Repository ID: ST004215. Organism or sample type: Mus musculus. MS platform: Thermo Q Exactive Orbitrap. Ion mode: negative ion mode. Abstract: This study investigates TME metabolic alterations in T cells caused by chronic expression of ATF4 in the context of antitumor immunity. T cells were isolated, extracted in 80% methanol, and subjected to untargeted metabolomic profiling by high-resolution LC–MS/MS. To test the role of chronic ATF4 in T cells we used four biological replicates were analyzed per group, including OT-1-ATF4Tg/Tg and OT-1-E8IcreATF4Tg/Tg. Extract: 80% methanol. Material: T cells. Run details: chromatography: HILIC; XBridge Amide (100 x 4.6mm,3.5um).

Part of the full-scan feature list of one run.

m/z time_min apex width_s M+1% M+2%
223.1087 7.65 2.4e4 19 - -
92.0345 7.68 4.6e5 10 - -
217.0829 7.68 9.5e4 9 - -
130.0700 7.68 4.3e4 41 - -
126.0197 7.71 1.9e5 10 - -
201.1132 7.71 1.6e5 9 - -
99.0085 7.71 5.5e4 12 - -
163.0804 7.71 2.3e4 24 - -
144.0302 7.74 3.7e5 12 - -
181.0142 7.74 7.1e4 7 - -
82.0300 7.74 3.8e4 29 - -
156.0013 7.74 2.7e4 10 - -
185.0218 7.74 2.6e4 7 - -
128.0295 7.76 3.5e5 7 - -
189.0768 7.76 4.4e4 14 - -
157.0981 7.76 3.3e4 89 - -
92.0345 7.79 4.4e5 7 - -
201.9677 7.79 3.9e5 8 - -
226.0122 7.79 3.5e5 8 - -
295.0336 7.79 3.2e5 5 - -
129.0325 7.79 2.8e5 19 - -
185.9938 7.79 1.9e5 17 - -
130.1266 7.79 1.1e5 24 - -
203.9649 7.79 9.9e4 10 - -
157.0254 7.79 9.7e4 7 - -
368.9662 7.79 8.7e4 5 - -
132.9001 7.79 3.9e4 24 - -
175.0612 7.79 3.7e4 24 - -
195.0773 7.79 3.0e4 65 - -
200.1406 7.79 2.8e4 24 - -
127.8844 7.82 2.8e5 7 - -
130.0822 7.82 2.3e5 41 - -
210.0383 7.82 2.3e5 10 - -
279.0596 7.82 2.1e5 7 - -
203.0673 7.82 2.0e5 7 - -
187.0723 7.82 1.3e5 8 - -
128.0182 7.82 1.3e5 7 - -
128.0521 7.82 9.4e4 19 - -
128.0446 7.82 9.1e4 20 - -
127.0764 7.82 5.3e4 9 - -
187.9910 7.82 5.2e4 10 - -
138.0307 7.82 4.7e4 31 - -
143.0460 7.82 3.6e4 67 - -
110.0358 7.82 3.5e4 36 - -
195.0873 7.82 3.3e4 19 - -
138.0560 7.82 2.5e4 19 - -
201.0769 7.82 2.4e4 19 - -
182.0571 7.82 2.3e4 31 - -
128.0303 7.85 4.3e5 17 - -
89.1129 7.85 3.8e5 7 - -
164.9593 7.85 3.8e5 7 - -
128.1878 7.85 3.2e5 9 - -
88.9359 7.85 2.0e5 21 - -
130.2433 7.85 1.8e5 7 - -
127.8822 7.85 1.6e5 10 - -
228.0642 7.85 1.0e5 38 - -
149.0456 7.85 7.0e4 10 - -
132.0299 7.85 6.7e4 29 - -
154.0873 7.85 3.7e4 118 - -
215.0559 7.85 3.7e4 10 - -
90.0307 7.85 3.5e4 10 - -
101.0607 7.85 2.7e4 36 - -
202.1085 7.85 2.4e4 17 - -
92.0346 7.88 5.0e5 14 - -
211.0821 7.88 3.5e4 20 - -
195.1136 7.88 3.0e4 38 - -
128.0146 7.88 2.1e4 14 - -
349.1253 7.91 1.4e5 17 - -
187.0377 7.91 1.1e5 17 - -
212.0902 7.91 6.9e4 31 - -
280.1037 7.91 5.8e4 17 - -
78.0350 7.91 3.0e4 19 - -
127.9955 7.93 1.5e5 31 - -
89.0344 7.93 1.2e5 29 - -
189.0349 7.93 4.6e4 14 - -
129.0602 7.93 4.1e4 12 - -
145.0408 7.93 2.8e4 33 - -
87.0454 7.93 2.6e4 9 - -
197.0567 7.93 2.5e4 15 - -
227.0047 7.93 2.4e4 34 - -
151.0611 7.96 3.2e5 46 - -
128.0193 7.96 7.2e4 24 - -
185.0819 7.96 6.3e4 271 - -
170.0569 7.96 2.6e4 38 - -
99.0086 7.99 5.7e4 43 - -
130.0767 7.99 3.9e4 26 - -
164.0579 7.99 3.3e4 10 - -
265.0748 7.99 3.3e4 14 - -
169.0982 7.99 3.1e4 46 - -
94.9719 7.99 3.1e4 50 - -
173.0454 7.99 3.1e4 17 - -
256.0591 8.02 3.7e5 19 11 27
203.1039 8.02 2.6e4 22 - -
98.9667 8.05 2.9e5 58 - -
160.9115 8.05 2.7e4 21 - -
271.2277 8.05 2.3e4 19 - -
89.1128 8.08 2.5e5 12 - -
89.0016 8.08 1.9e5 22 - -
130.0464 8.08 7.8e4 31 - -
129.0606 8.08 4.3e4 17 - -
90.0306 8.08 3.5e4 9 - -
190.1084 8.08 3.4e4 38 - -
173.1182 8.08 2.8e4 31 - -
130.0827 8.11 2.0e5 58 - -
157.0506 8.11 5.5e4 179 - -
132.8678 8.11 3.5e4 33 - -
190.0506 8.11 3.0e4 108 - -
231.1348 8.11 2.7e4 34 - -
174.9923 8.11 2.7e4 12 - -
126.9362 8.11 2.5e4 26 - -
123.9021 8.11 2.5e4 57 - -
137.0437 8.11 2.5e4 33 - -
170.0822 8.11 2.5e4 31 - -
208.9344 8.11 2.4e4 15 - -
224.0675 8.11 2.1e4 27 - -
89.0192 8.13 7.7e4 21 - -
311.0239 8.13 5.1e4 22 - -
152.0450 8.13 2.3e4 26 - -
88.9372 8.16 2.4e5 14 - -
128.0306 8.16 2.2e5 58 - -
129.9327 8.16 1.1e5 10 - -
308.0986 8.19 2.8e5 10 13 -
128.0752 8.19 8.0e4 22 - -
128.0515 8.19 7.0e4 21 - -
116.0750 8.19 6.1e4 51 - -
257.0779 8.19 6.0e4 7 - -
125.0439 8.19 4.0e4 29 - -
156.9975 8.19 4.0e4 12 - -
62.0213 8.19 2.7e4 55 - -
287.0519 8.22 2.1e5 12 - -
319.0950 8.22 2.9e4 19 - -
116.0385 8.22 2.8e4 45 - -
197.0567 8.22 2.6e4 19 - -
168.0666 8.22 2.6e4 17 - -
157.1234 8.22 2.5e4 17 - -
101.0606 8.22 2.5e4 27 - -
171.1389 8.22 2.3e4 19 - -
88.9360 8.25 3.1e5 9 - -
89.1124 8.25 2.9e5 7 - -
89.0476 8.25 1.9e5 9 - -
130.2429 8.25 1.6e5 15 - -
129.9307 8.25 1.5e5 12 - -
127.8825 8.25 1.5e5 12 - -
116.0675 8.25 5.3e4 29 - -
115.9397 8.25 4.9e4 19 - -
118.8984 8.25 3.0e4 19 - -
295.0501 8.25 2.9e4 21 - -
313.0211 8.25 2.8e4 10 - -
187.0419 8.25 2.7e4 36 - -
140.8413 8.25 2.4e4 19 - -
128.9019 8.25 2.4e4 19 - -
160.0615 8.28 4.8e5 24 8 8
118.0226 8.28 9.6e4 17 - -
176.0927 8.28 7.8e4 19 - -
258.0383 8.28 3.0e4 15 - -
417.1549 8.28 2.9e4 22 - -
116.9286 8.28 2.4e4 41 - -
179.0561 8.31 4.0e5 19 7 -
89.0466 8.31 1.7e5 9 - -
88.8489 8.31 3.9e4 46 - -
129.2096 8.31 3.0e4 36 - -
157.0699 8.31 2.1e4 21 - -
92.0346 8.34 4.5e5 14 - -
142.0410 8.34 3.4e4 19 - -
199.0974 8.34 2.6e4 19 - -
141.0111 8.36 3.7e4 39 - -
128.0539 8.36 2.9e4 12 - -
69.0094 8.36 2.4e4 24 - -
89.1129 8.39 3.2e5 22 - -
88.9372 8.39 1.8e5 10 - -
129.9328 8.39 8.1e4 20 - -
162.0408 8.42 3.9e4 15 - -
163.0805 8.42 2.7e4 31 - -
159.0411 8.42 2.3e4 15 - -
287.0519 8.45 3.9e5 9 13 -
304.0706 8.45 7.9e4 10 - -
87.0453 8.45 3.6e4 14 - -
119.0304 8.45 3.4e4 22 - -
156.0013 8.45 3.2e4 46 - -
282.2518 8.45 2.4e4 21 - -
124.0516 8.45 2.2e4 8 - -
173.0819 8.48 3.8e5 14 9 -
79.9569 8.48 6.8e4 7 - -
112.0516 8.48 2.7e4 41 - -
130.0824 8.51 2.4e5 32 - -
116.0673 8.51 7.5e4 36 - -
116.0681 8.51 6.6e4 15 - -
199.9370 8.51 5.6e4 32 - -
89.0122 8.51 4.4e4 14 - -
116.1051 8.51 3.3e4 82 - -
190.1086 8.51 3.1e4 14 - -
163.0148 8.51 2.2e4 41 - -
180.0666 8.53 3.6e5 20 - -
124.0021 8.53 2.4e5 7 - -
305.0448 8.53 7.5e4 24 - -
164.9594 8.53 4.4e4 8 - -
152.0446 8.53 2.3e4 12 - -
173.0567 8.56 6.7e4 17 - -
384.0881 8.56 4.3e4 8 - -
155.0825 8.56 3.4e4 96 - -
